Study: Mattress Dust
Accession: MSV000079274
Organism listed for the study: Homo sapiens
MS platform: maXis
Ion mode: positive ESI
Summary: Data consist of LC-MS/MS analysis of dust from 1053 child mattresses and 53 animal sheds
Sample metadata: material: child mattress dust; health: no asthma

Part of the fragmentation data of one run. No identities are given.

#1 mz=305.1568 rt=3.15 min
175.013 3
194.083 13
195.090 7
196.098 3
211.083 3
226.074 9
275.049 10
276.051 3
303.027 8
305.158 100

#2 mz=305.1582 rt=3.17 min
194.085 8
195.092 6
226.079 5
275.046 11
276.049 3
277.043 3
281.021 3
294.018 3
303.027 4
305.157 100

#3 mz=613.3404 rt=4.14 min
303.052 2
613.340 100

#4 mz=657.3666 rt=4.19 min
657.367 100

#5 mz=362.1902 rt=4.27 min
227.060 40
245.073 38
362.190 100

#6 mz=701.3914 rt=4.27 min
701.390 100

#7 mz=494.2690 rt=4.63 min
133.087 6
144.081 8
494.269 100

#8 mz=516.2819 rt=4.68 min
144.073 5
513.276 4
513.773 5
516.282 100

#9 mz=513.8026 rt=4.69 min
133.087 70
177.113 100

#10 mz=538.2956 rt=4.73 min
218.101 5
513.774 5
538.296 100

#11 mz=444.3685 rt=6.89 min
99.046 15
107.083 8
147.118 6
245.227 15
263.238 15
307.263 100
308.265 26
325.274 17
399.168 15
444.368 53

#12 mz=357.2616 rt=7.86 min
282.279 4
296.295 17
297.301 3
357.260 100

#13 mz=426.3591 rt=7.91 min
95.087 4
107.086 2
109.103 5
121.102 2
123.118 2
307.264 100
308.266 20
426.357 16

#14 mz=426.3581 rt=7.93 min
95.086 9
107.087 2
109.103 4
121.104 3
123.119 3
135.118 3
307.262 100
308.267 22
309.270 5
426.356 18

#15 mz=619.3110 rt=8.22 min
499.363 11
500.361 5
617.366 8
619.310 100

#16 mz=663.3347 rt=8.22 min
543.381 5
563.401 4
661.376 3
663.337 100

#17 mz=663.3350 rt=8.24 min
543.384 7
544.381 4
663.337 100

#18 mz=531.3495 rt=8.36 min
529.373 6
531.351 100

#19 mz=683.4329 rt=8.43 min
683.432 100

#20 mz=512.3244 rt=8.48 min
512.324 100

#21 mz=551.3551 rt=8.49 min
465.245 5
551.356 100

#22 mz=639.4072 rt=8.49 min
637.322 5
639.408 100

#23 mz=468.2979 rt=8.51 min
333.190 8
377.209 4
385.176 5
465.290 6
465.792 5
466.281 4
468.297 100

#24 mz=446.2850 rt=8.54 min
283.261 25
284.266 10
377.210 9
443.334 23
443.775 9
444.339 17
446.284 100

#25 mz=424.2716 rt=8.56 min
309.277 72
310.277 14
324.325 100
385.179 27
421.760 19
424.272 49

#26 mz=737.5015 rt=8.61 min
737.501 100

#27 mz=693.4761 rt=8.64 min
693.474 100

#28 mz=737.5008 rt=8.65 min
737.500 100

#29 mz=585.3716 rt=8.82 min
131.086 3
133.088 3
166.091 4
177.112 3
278.076 3
377.213 2
422.165 9
582.360 3
583.363 3
585.371 100

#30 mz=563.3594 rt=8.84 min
133.086 2
144.078 6
166.089 2
177.115 2
188.106 2
210.118 2
377.216 2
560.850 4
561.398 26
563.358 100

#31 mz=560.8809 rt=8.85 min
133.087 100
144.078 80
166.090 53
177.113 89
188.104 44
221.136 48
289.159 41
311.298 40
333.189 85
377.211 49

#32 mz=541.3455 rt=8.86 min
133.086 2
177.114 3
188.103 2
331.172 2
333.187 3
377.216 3
525.277 2
538.332 3
538.838 2
541.345 100

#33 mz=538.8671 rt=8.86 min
133.087 100
144.079 68
166.091 68
177.112 94
188.103 59
199.096 38
289.169 38
333.188 82
375.192 34
377.215 64

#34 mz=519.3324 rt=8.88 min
133.086 3
144.077 3
177.112 3
221.138 2
333.189 2
375.197 1
377.212 2
516.323 2
517.370 10
519.332 100

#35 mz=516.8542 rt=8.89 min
133.087 85
144.077 54
166.090 47
177.112 100
289.162 47
333.191 56
375.197 34
377.216 69
413.284 25
419.222 28

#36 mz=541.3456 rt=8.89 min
144.077 4
166.092 5
215.127 7
283.263 6
289.163 4
333.192 5
497.321 4
538.336 6
538.844 4
541.344 100

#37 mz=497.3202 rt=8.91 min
133.089 2
144.078 2
166.091 1
177.113 3
289.160 2
333.191 2
377.215 3
494.307 2
494.810 3
497.319 100

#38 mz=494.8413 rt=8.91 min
133.087 68
144.077 100
166.090 33
177.112 70
188.106 25
221.141 29
289.162 39
333.190 70
377.215 44
481.262 31

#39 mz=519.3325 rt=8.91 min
133.087 6
144.078 3
160.975 3
166.091 5
177.111 4
333.191 4
377.223 2
516.818 2
517.367 14
519.333 100

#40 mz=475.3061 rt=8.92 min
133.087 3
144.076 2
177.112 4
221.140 2
333.190 3
377.216 3
472.298 3
472.799 4
473.344 8
475.306 100

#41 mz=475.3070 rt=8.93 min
133.087 3
144.080 3
177.113 3
289.160 2
333.185 3
377.213 4
472.298 2
472.802 3
473.345 7
475.306 100

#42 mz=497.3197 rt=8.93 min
133.086 3
144.077 4
177.112 3
289.161 4
333.187 6
377.219 3
427.209 4
494.307 4
494.811 4
497.319 100

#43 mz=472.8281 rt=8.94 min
133.088 58
144.079 54
166.091 39
177.111 88
289.163 42
331.165 45
333.190 100
375.200 33
377.217 45
419.221 31

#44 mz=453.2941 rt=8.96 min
133.085 5
144.076 4
145.017 4
177.112 3
233.069 3
333.185 6
419.225 3
450.281 6
450.785 5
453.294 100

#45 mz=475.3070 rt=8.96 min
133.087 4
166.093 3
177.114 4
289.159 6
331.168 4
333.189 5
472.295 8
472.801 5
473.345 14
475.306 100

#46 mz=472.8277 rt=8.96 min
133.088 100
144.078 39
221.138 62
289.162 79
377.216 41
419.227 42
437.237 44

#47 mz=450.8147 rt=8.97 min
133.086 86
144.077 84
166.090 36
177.113 100
233.070 51
277.092 35
399.269 25
409.166 25
419.226 28
428.277 69

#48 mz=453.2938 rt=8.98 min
133.084 4
166.089 5
217.105 3
289.162 4
333.188 7
450.284 6
450.786 5
451.290 3
453.293 100

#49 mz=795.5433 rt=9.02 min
795.542 100

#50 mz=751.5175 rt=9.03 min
751.518 100

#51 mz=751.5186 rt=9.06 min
748.559 1
751.519 100

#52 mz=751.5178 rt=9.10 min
664.459 4
751.516 100

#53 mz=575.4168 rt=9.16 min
575.418 100

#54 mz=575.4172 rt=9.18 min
575.417 100

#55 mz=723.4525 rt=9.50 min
283.262 7
721.506 100

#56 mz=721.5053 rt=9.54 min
721.505 100

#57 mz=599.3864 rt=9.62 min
144.077 3
166.093 5
177.111 4
188.105 2
213.148 4
214.152 2
333.189 3
377.217 4
599.386 100

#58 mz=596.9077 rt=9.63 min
133.087 100
144.078 46
166.092 40
177.113 36
213.150 46
309.278 49
333.187 22
375.192 22
421.241 28

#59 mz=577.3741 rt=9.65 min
133.086 6
144.079 3
166.093 3
177.110 4
188.104 4
333.186 4
377.212 3
421.230 3
575.407 6
577.374 100

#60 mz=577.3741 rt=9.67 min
133.087 3
144.080 3
177.112 3
333.189 7
377.216 4
575.405 4
577.374 100

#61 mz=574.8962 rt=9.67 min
133.086 100
144.075 99
166.089 67
177.112 75
210.115 46
377.215 88
419.253 55

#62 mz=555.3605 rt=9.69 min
133.089 5
144.079 3
166.092 2
177.113 3
188.106 3
221.142 4
289.162 2
333.188 3
377.209 3
555.361 100

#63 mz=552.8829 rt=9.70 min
133.087 47
166.092 100
177.110 67
188.106 74
221.140 49
232.078 58
377.205 46

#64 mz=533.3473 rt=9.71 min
133.085 5
144.076 2
177.111 2
188.101 2
289.160 2
333.186 4
377.212 3
525.288 2
531.379 2
533.346 100

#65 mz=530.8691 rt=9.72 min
133.085 76
144.079 62
166.089 98
177.113 100
221.136 43
265.165 30
289.159 49
333.190 73
377.212 31
529.366 42

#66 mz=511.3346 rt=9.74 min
133.086 5
144.076 3
177.111 3
221.137 2
333.186 4
377.216 4
457.314 2
471.331 3
508.323 3
511.333 100

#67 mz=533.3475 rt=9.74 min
133.089 4
144.077 8
177.114 7
333.186 4
377.214 3
525.270 4
530.342 3
531.386 6
533.347 100

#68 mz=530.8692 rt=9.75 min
133.088 55
144.077 100
177.116 56
333.189 94

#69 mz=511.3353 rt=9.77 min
133.086 5
144.077 5
166.089 3
177.116 6
221.138 5
289.164 3
333.186 5
377.219 5
421.242 3
511.333 100

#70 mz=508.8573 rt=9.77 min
133.086 95
144.077 97
166.090 100
177.114 94
221.137 48
289.163 29
333.187 47
377.210 56
507.291 85

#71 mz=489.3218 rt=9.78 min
133.087 7
144.078 3
166.092 2
177.114 3
333.187 4
377.216 4
481.265 3
486.308 3
487.362 5
489.322 100

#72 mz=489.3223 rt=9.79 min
133.086 5
144.075 2
166.089 4
333.190 3
377.213 2
419.222 2
481.274 3
486.820 2
487.359 2
489.321 100

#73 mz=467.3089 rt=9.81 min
144.078 4
177.113 6
289.162 3
377.218 3
393.217 2
419.230 2
437.228 3
467.307 100

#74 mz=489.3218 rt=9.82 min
144.079 6
166.089 5
177.112 5
377.213 5
487.359 11
489.321 100

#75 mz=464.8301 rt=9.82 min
133.087 78
144.076 71
177.114 100
289.163 90
437.240 64

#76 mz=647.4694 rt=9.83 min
647.470 100

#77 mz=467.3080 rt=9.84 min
133.086 6
144.075 10
177.113 7
333.186 6
437.227 5
467.308 100

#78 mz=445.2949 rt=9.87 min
311.292 17
442.287 9
445.295 100

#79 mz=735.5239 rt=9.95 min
735.523 100

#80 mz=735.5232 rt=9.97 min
735.523 100

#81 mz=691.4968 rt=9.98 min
691.495 100

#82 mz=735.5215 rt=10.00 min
735.520 100

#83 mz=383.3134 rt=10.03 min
338.377 27
350.376 11
368.388 62
383.313 100

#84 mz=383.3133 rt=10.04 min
95.086 13
338.376 34
350.376 14
368.388 69
383.313 100

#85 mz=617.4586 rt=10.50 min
617.460 100

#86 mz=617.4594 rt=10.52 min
617.460 100

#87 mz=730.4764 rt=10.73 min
144.075 7
166.091 5
232.129 5
377.216 5
730.474 100

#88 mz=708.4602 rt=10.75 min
133.088 14
177.113 6
188.103 8
701.375 5
708.462 100

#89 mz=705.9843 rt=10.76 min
133.086 83
144.076 100
166.090 79
177.113 93
188.100 34
333.190 46
377.208 39

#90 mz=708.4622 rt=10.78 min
133.085 14
144.078 15
177.116 6
377.213 7
708.460 100

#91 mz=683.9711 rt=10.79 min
133.086 89
144.075 75
166.091 100
177.113 56
188.103 71
210.115 45
221.137 86
377.214 71
421.241 48

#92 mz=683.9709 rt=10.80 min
133.086 100
144.078 87
166.091 68
177.112 67
377.217 26

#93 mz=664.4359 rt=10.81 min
133.086 5
144.080 8
166.091 5
177.110 4
188.106 5
232.127 6
377.216 5
664.438 100

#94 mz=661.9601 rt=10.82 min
133.085 37
144.077 86
166.091 35
177.112 100
188.101 59
375.199 34
377.212 42
421.229 36

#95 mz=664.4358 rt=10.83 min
133.087 6
144.079 2
166.090 4
177.112 3
188.106 2
377.209 5
419.222 3
664.436 100

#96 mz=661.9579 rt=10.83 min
133.087 100
144.077 45
166.092 63
177.111 56
188.105 39
210.118 30
333.189 44
341.341 31
421.245 54
659.470 65

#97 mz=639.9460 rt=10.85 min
133.087 95
144.078 100
166.092 41
177.113 84
188.102 79
210.113 35
221.141 40
377.208 32
421.248 34

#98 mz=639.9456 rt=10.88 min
133.086 49
144.075 50
166.091 33
177.113 100
210.117 33
232.135 32
333.185 38
413.284 30
421.246 29

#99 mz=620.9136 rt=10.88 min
133.087 9
144.077 4
177.111 5
333.187 6
377.219 4
620.914 100

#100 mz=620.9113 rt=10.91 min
133.091 8
144.076 8
421.245 7
620.912 100
